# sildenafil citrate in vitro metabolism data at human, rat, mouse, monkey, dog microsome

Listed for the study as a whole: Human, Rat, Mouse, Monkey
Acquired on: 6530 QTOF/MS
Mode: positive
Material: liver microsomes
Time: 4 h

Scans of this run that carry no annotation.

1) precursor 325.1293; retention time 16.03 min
{"Mz": [115.0273,116.9743,122.9457,128.9590,138.9617,149.0445,160.9628,176.9885,178.9882,184.8961,198.9842,202.9143,220.9202,244.0357,248.9903,262.8884,286.7902,310.0703],
 "abundance": [25,47,17,20,33,18,79,35,26,29,41,100,39,13,24,16,22,12]}

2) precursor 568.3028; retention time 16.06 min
{"Mz": [100.0477,133.0885,168.9034,193.1250,226.0827,299.8490,304.0853,325.9985,326.9058,332.9048,355.0276,375.0206,382.7731,388.8106,433.4146,468.2351,481.3212,552.3211],
 "abundance": [100,54,14,17,81,49,14,99,31,17,38,32,55,17,57,32,40,21]}

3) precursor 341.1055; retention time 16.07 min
{"Mz": [115.9619,118.9918,123.0786,126.0552,133.1049,172.9276,179.9289,186.9107,195.0859,198.9485,202.9078,220.9180,222.9209,223.8760,224.9075,227.1666,288.9673,290.9708],
 "abundance": [16,26,5,38,22,8,7,12,5,9,81,100,21,10,23,12,6,5]}

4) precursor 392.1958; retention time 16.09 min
{"Mz": [100.0464,106.0005,109.0460,111.9602,120.0833,136.0618,161.9121,164.8801,167.0041,188.9281,204.8974,216.1776,218.0392,230.9042,257.9421,258.8949,304.7913,322.8701],
 "abundance": [100,12,23,25,14,91,13,33,40,16,13,17,17,13,13,12,13,18]}

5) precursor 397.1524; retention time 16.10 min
{"Mz": [109.0973,124.9331,133.9234,137.0973,162.9652,173.8718,193.0749,202.9077,204.9487,214.8676,214.9203,233.8576,260.9190,264.8922,268.8898,273.9479,280.9048,325.1292],
 "abundance": [47,10,21,42,39,32,44,50,42,100,43,33,25,22,46,33,16,85]}

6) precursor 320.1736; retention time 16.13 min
{"Mz": [100.0480,114.9151,114.9688,118.0391,125.0619,128.9418,129.9460,140.9111,149.0535,168.9099,169.2028,178.9438,180.8976,200.9689,202.9086,205.0588,244.8931,249.0446],
 "abundance": [75,27,21,52,78,41,65,62,23,38,40,60,28,100,93,40,22,22]}

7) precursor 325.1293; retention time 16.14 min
{"Mz": [103.9568,129.0341,130.9769,131.9127,152.8770,170.8664,172.8745,175.8856,176.9090,184.8999,188.8785,198.9164,202.9106,203.0169,220.9158,230.8588,262.8950,302.8826],
 "abundance": [12,16,21,18,14,8,19,10,13,12,53,28,100,31,32,11,14,9]}

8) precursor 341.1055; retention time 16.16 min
{"Mz": [111.0472,118.9139,120.9530,121.0980,132.0592,139.0065,140.9481,165.0866,169.0199,170.9373,183.1153,184.9787,202.9128,206.7765,220.1585,220.9147,242.8970,246.8659],
 "abundance": [48,39,30,26,33,34,43,17,28,37,15,20,33,25,21,100,38,35]}

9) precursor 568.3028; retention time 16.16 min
{"Mz": [100.0461,131.0861,173.1215,175.1113,216.0840,258.1202,275.7768,281.0992,320.2737,322.8733,327.2079,330.8406,357.9450,373.7840,407.9675,432.8618,437.1684,442.0427],
 "abundance": [100,41,9,12,45,6,6,32,7,23,16,16,7,6,6,10,6,6]}

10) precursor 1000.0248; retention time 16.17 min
{"Mz": [116.9397,138.9007,138.9925,232.8633,484.8214,572.3665,645.7908,645.9501,646.0877,646.1436,646.3007,737.3250,767.5663,821.6446,853.3514,860.7095,896.5290,944.9296],
 "abundance": [4,4,5,6,5,5,100,5,18,6,7,4,16,4,6,5,9,4]}

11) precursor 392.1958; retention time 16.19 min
{"Mz": [100.0468,100.9687,108.0393,136.9240,150.0575,188.9087,195.1221,199.8898,218.9398,222.0858,223.9400,224.8764,228.9533,230.8577,232.8683,243.9449,316.9179,334.8899],
 "abundance": [69,40,58,22,100,24,23,33,19,35,19,18,33,16,31,24,29,17]}

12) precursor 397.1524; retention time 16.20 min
{"Mz": [121.0672,150.0562,160.0599,176.9554,180.8812,184.0334,192.9334,197.9398,202.9047,226.1936,232.8652,246.8818,248.9281,251.0996,262.8829,268.9929,276.9277,280.8884],
 "abundance": [100,52,57,18,24,75,82,51,30,21,83,49,48,22,22,54,19,66]}

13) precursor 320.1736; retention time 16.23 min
{"Mz": [100.0498,100.9250,109.0116,115.0793,122.9443,129.0143,136.0683,136.9195,138.0175,140.9619,178.0613,180.9163,183.9079,198.9530,202.9149,220.9647,277.9530,295.0051],
 "abundance": [100,13,6,9,7,3,8,3,7,9,8,5,13,8,21,3,7,7]}

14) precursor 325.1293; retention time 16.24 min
{"Mz": [118.9382,126.8710,128.9418,134.0406,140.9615,171.1214,175.8916,179.0193,184.9021,190.9377,202.9089,203.0386,204.9247,208.9298,213.9906,216.0217,220.9198,228.2447],
 "abundance": [31,11,29,54,14,30,26,11,27,26,84,17,23,22,13,16,100,17]}

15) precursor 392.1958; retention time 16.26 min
{"Mz": [100.0494,118.9217,136.0721,138.9522,158.9035,172.9364,182.9336,190.9393,196.9338,198.8983,202.9067,214.8542,220.1091,244.9311,262.8855,277.8277,289.1170,291.1285],
 "abundance": [79,49,30,49,60,31,32,100,30,36,64,56,72,37,43,46,60,34]}

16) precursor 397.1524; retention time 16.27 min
{"Mz": [114.0956,136.0595,144.9422,148.0443,165.0635,175.0753,184.9517,188.8992,196.0970,210.1134,214.9262,215.9314,224.0943,232.0712,280.8932,292.9368,308.9064,338.8435],
 "abundance": [53,100,24,44,94,60,61,34,60,19,27,43,55,97,25,41,26,15]}

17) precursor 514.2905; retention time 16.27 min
{"Mz": [111.0701,143.0806,163.1435,167.0687,200.0821,205.0415,244.2221,269.0143,280.8119,309.1681,317.1508,327.9161,340.6705,363.8741,378.8463,380.8762,382.7852,477.8449],
 "abundance": [49,25,44,16,31,42,67,15,70,100,22,65,15,15,34,43,23,47]}

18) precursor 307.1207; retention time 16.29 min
{"Mz": [103.0531,105.0702,115.0516,117.0723,118.0415,133.0664,134.0000,146.0391,161.0594,174.0351,189.0536,190.0625,202.0290,202.9117,203.0253,217.0494,218.0543,229.0482],
 "abundance": [23,11,12,10,55,44,28,37,71,23,21,13,52,22,21,100,37,14]}

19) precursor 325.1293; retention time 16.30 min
{"Mz": [104.1007,104.9550,109.0578,129.0191,134.9661,156.8853,164.9160,172.8607,180.0921,184.8898,185.9017,196.9665,198.9173,202.9090,220.9196,224.8759,244.8793,248.8151],
 "abundance": [21,15,12,27,14,20,16,15,17,14,17,43,16,100,52,11,23,12]}

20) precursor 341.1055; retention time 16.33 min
{"Mz": [102.9453,109.0232,140.9465,146.9234,146.9695,152.9469,162.9233,169.8996,180.9006,184.8960,188.9328,194.8588,202.9091,216.0438,220.9191,244.8807,285.0535,289.1506],
 "abundance": [16,22,18,31,65,19,21,15,15,14,13,16,100,35,25,24,13,21]}

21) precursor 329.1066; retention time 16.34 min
{"Mz": [105.0684,110.0648,112.1140,112.8986,114.9543,124.8888,127.8798,138.9683,140.9677,148.9239,172.8602,172.8888,180.9277,213.0476,213.8613,224.0292,242.8900,261.9075],
 "abundance": [38,15,16,100,15,24,19,15,17,21,21,40,41,21,34,36,38,17]}

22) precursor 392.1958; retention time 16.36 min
{"Mz": [100.0516,108.0487,122.0615,127.9737,136.0658,143.0692,148.0389,178.9421,199.8004,217.0390,240.8781,251.2025,256.9068,262.8810,268.9066,274.8424,282.8564,288.8097],
 "abundance": [52,54,48,66,94,89,95,42,53,62,96,100,70,48,40,40,51,45]}

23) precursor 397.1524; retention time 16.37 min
{"Mz": [108.0915,110.0586,140.9229,144.9209,210.9063,220.9186,221.0169,228.9137,231.9306,233.8622,243.0314,250.1033,253.0614,253.8370,260.9068,276.9036,277.9156,331.7782],
 "abundance": [100,83,70,52,59,96,46,30,36,45,61,34,40,77,29,56,45,33]}

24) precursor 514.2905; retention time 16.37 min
{"Mz": [100.0500,107.0847,117.0539,150.9654,161.1320,181.1073,191.0288,227.1016,253.1990,256.9095,312.1043,321.0062,324.9048,337.8367,352.0900,374.7935,506.7853,508.5291],
 "abundance": [100,70,51,55,15,19,50,44,16,10,21,11,32,36,17,18,30,12]}

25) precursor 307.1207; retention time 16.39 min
{"Mz": [103.0566,105.0665,118.0414,119.0431,133.0666,134.0026,145.0639,146.0382,147.0363,161.0592,162.0644,174.0325,189.0566,190.0588,202.0264,217.0519,218.0544,229.0548],
 "abundance": [9,7,16,7,36,12,6,20,11,59,8,10,30,8,39,100,18,8]}

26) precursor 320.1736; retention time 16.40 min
{"Mz": [100.0489,103.0327,114.9992,122.9521,128.0368,139.0326,145.9784,166.9418,181.9368,182.9049,182.9533,184.8984,190.9279,198.8851,200.9242,202.9092,220.9213,244.8746],
 "abundance": [100,13,21,18,21,40,37,11,10,10,12,14,13,24,9,28,10,20]}

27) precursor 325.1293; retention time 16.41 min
{"Mz": [113.9619,120.9530,123.0820,134.9082,134.9591,141.9464,148.9055,152.8988,163.9183,174.0309,176.8820,186.9021,193.9416,196.9579,201.9585,202.9092,220.9177,230.8947],
 "abundance": [7,24,19,41,27,30,15,11,13,24,12,29,24,28,13,100,7,9]}

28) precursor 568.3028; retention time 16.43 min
{"Mz": [100.0923,171.0676,195.9899,197.0765,208.9396,251.9419,277.8233,314.9291,327.0570,391.7984,397.2253,419.2851,432.8074,457.8912,488.1370,517.1842,519.3189,526.4777],
 "abundance": [18,50,11,74,21,26,12,44,24,54,33,16,12,13,15,12,100,17]}

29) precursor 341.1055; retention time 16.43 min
{"Mz": [101.0183,108.9612,115.8557,117.0679,121.9644,124.9371,128.9593,140.9113,165.0921,177.9467,178.1333,178.9447,179.9471,200.9131,202.9135,204.9469,220.9159,283.8370],
 "abundance": [12,20,7,10,8,24,17,44,7,7,8,10,45,10,89,7,100,12]}

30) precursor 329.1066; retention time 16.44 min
{"Mz": [102.9788,107.0824,112.9014,118.9200,120.9549,124.9323,128.8690,134.9572,140.9168,142.9096,153.0498,163.9054,172.8602,192.8880,238.8669,242.8934,244.8790,314.0833],
 "abundance": [75,39,61,43,41,46,50,100,35,54,35,84,47,46,66,76,59,34]}

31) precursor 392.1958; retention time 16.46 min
{"Mz": [100.0459,108.0410,110.0717,136.0605,144.9162,169.0986,189.9355,192.8725,198.9026,200.9425,214.8583,216.8946,220.9148,244.8701,256.0865,258.8578,258.9007,292.8444],
 "abundance": [100,10,34,52,30,11,13,26,12,39,22,39,19,11,13,23,11,17]}

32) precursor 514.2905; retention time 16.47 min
{"Mz": [100.0494,101.0474,108.0060,109.0620,117.0532,145.0928,145.1308,167.0868,197.9891,265.9533,317.0489,323.1593,344.9327,351.7181,358.8672,361.7990,388.6955,482.8305],
 "abundance": [39,61,31,50,57,100,17,73,70,15,34,14,11,13,41,34,13,14]}

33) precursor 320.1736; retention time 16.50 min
{"Mz": [100.0475,100.9493,103.9407,108.9176,109.0663,150.0940,165.0673,175.0435,180.9178,182.8987,184.9707,198.9253,202.0172,202.9132,214.0205,217.0617,220.9118,238.9394],
 "abundance": [100,38,26,15,38,40,15,13,15,41,20,19,15,36,19,21,34,13]}

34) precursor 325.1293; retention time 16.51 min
{"Mz": [100.0465,100.9520,122.9454,134.9639,141.9324,143.0821,144.9944,149.0789,153.0539,162.9297,185.1587,196.9629,202.9129,208.8685,217.8787,220.9238,228.0123,244.8776],
 "abundance": [5,16,11,5,11,5,20,7,28,10,5,12,100,21,8,39,14,10]}

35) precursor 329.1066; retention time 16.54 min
{"Mz": [108.9635,112.8970,124.1085,125.9392,126.9661,128.8667,134.9607,136.0651,138.9297,139.9107,152.9070,155.8900,159.1222,174.0762,178.9443,192.9684,227.8642,243.8875],
 "abundance": [34,100,62,62,22,68,47,92,44,56,66,32,48,48,24,29,40,41]}

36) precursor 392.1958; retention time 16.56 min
{"Mz": [100.0475,123.0659,136.0647,137.0618,171.1168,188.9772,194.0017,198.0135,200.8634,216.9942,221.8528,238.0451,240.8553,262.8849,276.8997,283.1072,290.2005,298.9232],
 "abundance": [100,11,30,20,13,13,10,17,9,12,11,15,10,13,17,16,15,19]}

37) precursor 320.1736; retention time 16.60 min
{"Mz": [100.0453,101.0561,111.8886,116.9704,125.0577,130.9547,142.9224,142.9538,142.9764,156.9944,158.9262,163.8350,186.9066,198.8976,200.9307,202.9076,203.1978,259.1927],
 "abundance": [100,16,16,31,29,30,19,15,12,19,33,31,26,17,21,90,24,11]}

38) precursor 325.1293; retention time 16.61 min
{"Mz": [105.0679,134.9697,146.9364,154.0932,156.9592,160.9304,173.0531,176.9554,178.9543,180.8668,186.1318,196.9613,202.9085,215.8662,220.9243,222.9069,293.7776,306.8314],
 "abundance": [16,16,13,11,11,35,11,20,25,8,10,19,100,27,37,17,10,11]}

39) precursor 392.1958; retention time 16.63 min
{"Mz": [100.0491,108.0401,121.0971,124.9659,136.0588,136.9299,139.9708,175.0654,187.0077,196.9458,200.9029,226.9239,232.8715,242.8904,260.9051,301.0845,307.1883,312.8168],
 "abundance": [85,41,100,55,82,58,31,59,85,28,73,89,78,69,35,29,38,62]}

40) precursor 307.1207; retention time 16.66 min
{"Mz": [105.0703,118.0432,119.0424,130.0392,133.0639,146.0363,160.0530,161.0599,171.0394,174.0319,189.0569,199.0427,202.0257,202.9070,203.0255,217.0527,218.0557,219.0569],
 "abundance": [9,29,18,10,19,36,14,54,13,20,42,13,54,11,15,100,12,9]}

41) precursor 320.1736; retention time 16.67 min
{"Mz": [100.0106,100.0474,100.9346,113.9502,145.0332,145.9951,148.8419,158.9312,160.8912,182.9219,189.0575,195.0782,198.9316,200.9657,201.9205,202.9114,236.8128,244.9420],
 "abundance": [28,100,27,25,26,20,13,13,26,33,26,20,29,47,16,25,30,16]}

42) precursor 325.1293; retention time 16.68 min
{"Mz": [100.9691,107.0381,114.9057,134.9636,136.8750,140.9170,160.9598,162.9363,173.1313,177.9672,182.9145,198.9920,202.9103,204.1219,205.9415,206.1013,216.1313,247.8766],
 "abundance": [11,16,13,14,12,14,23,10,28,21,30,15,100,11,17,12,13,38]}

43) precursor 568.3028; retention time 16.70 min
{"Mz": [125.0546,200.1450,220.9678,264.9243,274.8733,292.8666,306.1369,325.2516,331.8058,344.2278,360.9767,368.8714,369.8154,394.8711,427.8705,450.8009,458.1571,483.2988],
 "abundance": [57,42,53,98,57,40,97,40,32,36,67,100,63,93,37,67,58,85]}

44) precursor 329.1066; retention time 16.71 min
{"Mz": [108.9611,116.9948,120.9519,128.8697,133.1023,134.9584,138.9661,141.9109,154.0896,156.9594,166.0485,168.8766,176.0719,198.9286,234.9348,255.8245,270.1393,302.1602],
 "abundance": [20,40,18,27,64,35,100,34,31,20,64,25,44,24,63,69,19,28]}

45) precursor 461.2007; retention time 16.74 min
{"Mz": [119.0603,136.0596,166.0918,225.0670,242.1059,254.0846,255.1195,267.0987,283.1191,284.1252,285.1447,296.1363,297.1385,299.1173,312.1561,324.8405,331.8332,346.7941],
 "abundance": [7,7,17,8,19,13,14,8,100,35,10,9,10,11,15,26,8,21]}

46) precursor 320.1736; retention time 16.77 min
{"Mz": [100.0482,101.0506,129.9116,140.9566,142.9581,149.0215,152.0625,156.9134,161.1038,176.9200,184.8884,184.9189,198.9346,200.9167,202.9109,227.0862,257.2079,288.8713],
 "abundance": [100,20,40,19,8,25,25,10,34,10,11,11,8,25,21,14,15,8]}

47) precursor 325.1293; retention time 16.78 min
{"Mz": [122.9380,127.9951,128.8713,134.0492,136.9141,163.9066,171.8562,180.0283,184.8999,190.0035,200.8703,200.9181,202.9090,220.9182,239.9708,246.8050,253.1791,264.8858],
 "abundance": [13,16,15,6,18,6,22,7,23,13,12,15,100,40,7,10,6,18]}

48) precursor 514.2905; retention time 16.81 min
{"Mz": [100.0533,105.0344,109.0992,121.0657,129.1098,133.0507,181.0791,198.9329,217.9420,225.1297,233.8259,235.0394,249.1274,271.1353,277.8060,284.8334,329.8571,428.7966],
 "abundance": [82,29,32,32,24,26,27,100,57,33,22,35,18,31,33,68,42,48]}

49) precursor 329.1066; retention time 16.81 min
{"Mz": [107.1010,108.9601,109.9628,111.0161,113.0747,121.0940,140.9174,140.9739,150.9309,155.8897,156.9623,167.0572,179.0055,188.9815,189.0978,195.9452,242.8931,312.1466],
 "abundance": [23,44,68,44,21,21,53,24,100,43,27,47,77,59,39,23,42,29]}

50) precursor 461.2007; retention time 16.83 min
{"Mz": [133.0290,166.0998,240.1079,253.0698,254.0798,255.1237,256.1052,282.1159,283.1213,284.1252,285.1332,299.1168,300.1160,311.1567,312.1566,313.1666,377.1263,461.2043],
 "abundance": [3,3,4,4,15,9,3,13,100,25,4,17,6,22,13,8,5,6]}

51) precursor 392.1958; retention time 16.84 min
{"Mz": [100.0478,106.0902,124.0539,134.9558,136.0653,156.8866,156.9560,173.0230,175.0868,199.0371,234.0560,236.9309,245.8749,246.9466,288.0979,292.8388,294.9416,301.9418],
 "abundance": [100,44,38,90,54,58,30,61,31,28,30,27,49,64,32,36,33,50]}

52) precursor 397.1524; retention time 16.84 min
{"Mz": [109.9914,139.0762,177.0935,195.8599,200.1513,206.9155,208.9282,215.8670,220.9132,230.8960,230.9928,238.9128,248.9349,262.8369,262.8926,278.8619,280.8897,281.8822],
 "abundance": [38,52,15,12,21,23,14,43,100,38,14,18,41,24,12,50,14,23]}

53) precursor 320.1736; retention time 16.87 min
{"Mz": [100.0417,112.9588,128.0541,140.9556,142.9489,161.0634,178.0525,179.0331,182.9072,186.9399,189.0595,198.9234,202.0246,202.9086,202.9846,249.0700,284.1080,309.0110],
 "abundance": [13,10,8,59,63,23,10,33,58,16,13,20,14,100,14,27,10,14]}

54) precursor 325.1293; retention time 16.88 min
{"Mz": [142.9571,147.0439,155.8949,160.9611,168.9043,172.8625,175.0818,186.1960,189.9340,194.9500,202.9171,203.9334,204.9164,220.9142,262.8918,279.8187,308.0601,309.9763],
 "abundance": [14,16,19,27,28,10,32,8,17,11,98,28,26,100,25,62,7,26]}

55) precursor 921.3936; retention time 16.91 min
{"Mz": [311.1451,312.1620,313.1699,461.2005,462.2040,463.2033],
 "abundance": [3,2,3,100,31,11]}

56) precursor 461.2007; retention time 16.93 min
{"Mz": [166.0979,227.0950,253.0757,254.0814,255.1236,256.1195,278.1178,282.1126,283.1210,284.1267,285.1317,299.1156,300.1197,311.1515,312.1562,313.1649,331.0880,377.1309],
 "abundance": [3,2,2,10,12,3,2,8,100,22,8,16,4,16,14,4,2,5]}

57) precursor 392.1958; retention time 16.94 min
{"Mz": [100.0482,112.8960,121.0996,136.0628,200.9535,206.9441,216.9277,220.9204,221.1002,222.9448,232.8717,232.9190,237.0701,266.8489,271.1303,273.2937,278.8853,292.8448],
 "abundance": [100,50,24,27,8,10,8,14,13,12,41,13,26,11,9,7,7,9]}

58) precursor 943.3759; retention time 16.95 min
{"Mz": [483.1819,484.1850,485.1829],
 "abundance": [100,23,11]}

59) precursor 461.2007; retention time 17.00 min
{"Mz": [166.0989,254.0818,255.1229,256.1114,278.1181,282.1136,283.1213,284.1244,285.1333,296.1301,299.1174,300.1209,311.1530,312.1591,313.1646,331.0900,377.1289,461.1992],
 "abundance": [4,9,10,3,2,7,100,23,6,3,13,4,15,14,3,3,4,2]}

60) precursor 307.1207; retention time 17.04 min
{"Mz": [103.0564,105.0707,118.0435,133.0667,134.0007,134.0679,142.9470,146.0370,147.0420,161.0605,162.0645,174.0314,175.0351,189.0526,202.0280,203.0245,217.0496,218.0555],
 "abundance": [11,7,26,20,10,16,8,35,9,43,7,23,8,25,64,9,100,30]}

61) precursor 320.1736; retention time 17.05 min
{"Mz": [100.0496,101.0552,114.9948,128.9425,132.9152,133.0702,143.0845,154.9570,182.9036,198.9346,199.9318,202.9082,205.8925,214.9839,217.9393,220.9166,298.0596,312.1469],
 "abundance": [29,100,22,23,22,14,15,15,25,33,15,63,21,19,24,27,25,21]}

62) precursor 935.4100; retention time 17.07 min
{"Mz": [100.1007,311.1487,313.1627,377.1287,461.2018,462.1985,463.1933,475.2181,476.2195,477.2229,478.2157],
 "abundance": [5,3,3,3,53,19,6,100,34,11,2]}

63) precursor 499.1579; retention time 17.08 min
{"Mz": [170.7967,207.1071,208.1292,214.0666,225.1688,247.8758,283.1155,283.1776,285.9858,293.8234,294.8877,311.1498,320.8684,363.7551,365.2269,374.8737,404.8856,481.2434],
 "abundance": [100,13,36,20,16,23,11,20,52,26,19,21,51,26,10,22,12,36]}

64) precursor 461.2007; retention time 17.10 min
{"Mz": [166.0968,253.0764,254.0830,255.1237,256.1114,267.0941,269.1388,282.1144,283.1216,283.3260,284.1255,285.1335,299.1139,300.1205,311.1519,312.1584,313.1627,377.1318],
 "abundance": [2,2,8,10,3,3,3,7,100,2,22,7,16,3,16,14,4,4]}

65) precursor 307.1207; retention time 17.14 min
{"Mz": [103.0615,115.9339,118.0436,123.0380,133.0657,134.0001,146.0397,147.0425,158.0746,159.0752,160.0580,161.0618,162.0675,174.0322,189.0557,202.0275,217.0511,218.0513],
 "abundance": [4,6,27,4,54,12,30,7,7,6,6,41,4,20,42,89,100,21]}

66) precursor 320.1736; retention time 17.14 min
{"Mz": [100.0473,107.0486,111.9737,112.9632,116.9748,121.9570,124.9615,128.9271,131.0872,140.9148,152.9741,176.9587,177.0233,196.9585,202.9095,220.9137,287.9553,296.8023],
 "abundance": [100,37,26,29,35,15,24,25,31,28,55,32,34,35,25,64,23,21]}

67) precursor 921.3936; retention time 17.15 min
{"Mz": [263.9350,283.1219,312.1600,461.1998,462.2006,463.1987],
 "abundance": [6,2,2,100,31,11]}

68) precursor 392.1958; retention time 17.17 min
{"Mz": [100.0469,108.0449,129.0243,136.0595,137.8667,138.0505,162.8997,170.9445,199.0217,201.8912,218.9338,226.9207,228.9381,230.8773,236.9208,258.8788,262.8780,274.8347],
 "abundance": [100,43,21,36,17,27,27,19,22,31,40,13,14,43,40,20,15,38]}

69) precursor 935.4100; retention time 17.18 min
{"Mz": [100.1020,311.1473,312.1735,431.5081,461.1993,462.1992,463.2052,475.2136,476.2206,477.2109,478.2116],
 "abundance": [4,4,2,2,53,10,5,100,29,13,3]}

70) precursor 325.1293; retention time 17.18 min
{"Mz": [111.0281,122.9416,141.9399,147.8931,147.9239,154.9608,160.8874,171.8612,184.9010,192.9342,193.9904,202.9070,202.9591,203.9087,218.8888,220.9227,262.8803,283.1163],
 "abundance": [33,69,30,49,34,48,40,100,82,26,75,85,30,27,35,87,49,26]}

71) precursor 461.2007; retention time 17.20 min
{"Mz": [166.0962,213.0758,253.0791,254.0820,255.1210,256.1094,269.1279,282.1191,283.1207,284.1251,285.1319,299.1185,300.1145,301.1268,311.1538,312.1571,313.1623,377.1265],
 "abundance": [4,3,3,10,9,3,3,4,100,25,8,13,3,3,16,16,5,4]}

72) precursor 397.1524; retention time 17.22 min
{"Mz": [109.1084,123.0762,136.0167,139.0325,139.9761,140.9306,145.1016,220.9126,244.8855,248.8793,255.1355,258.9158,259.0270,262.8446,262.8744,280.8884,284.1275,299.8600],
 "abundance": [23,60,23,62,43,27,38,48,23,24,43,100,42,36,26,31,34,30]}

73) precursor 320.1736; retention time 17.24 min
{"Mz": [100.0481,100.9054,140.9574,148.0760,149.0674,150.0217,151.8860,159.8902,160.9623,172.9791,177.9552,198.9301,200.9332,201.8241,202.9085,204.9464,217.0475,291.8371],
 "abundance": [72,10,19,11,15,38,21,14,32,18,23,41,19,41,100,14,45,8]}

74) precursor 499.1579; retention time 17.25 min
{"Mz": [127.1567,161.0419,231.7765,238.8817,243.1547,308.8684,324.8356,324.9562,328.8366,332.8490,346.1508,363.8199,380.8525,385.8058,399.0788,400.8337,408.7402,496.3058],
 "abundance": [22,56,22,24,89,55,21,17,29,19,49,60,17,100,81,58,15,15]}
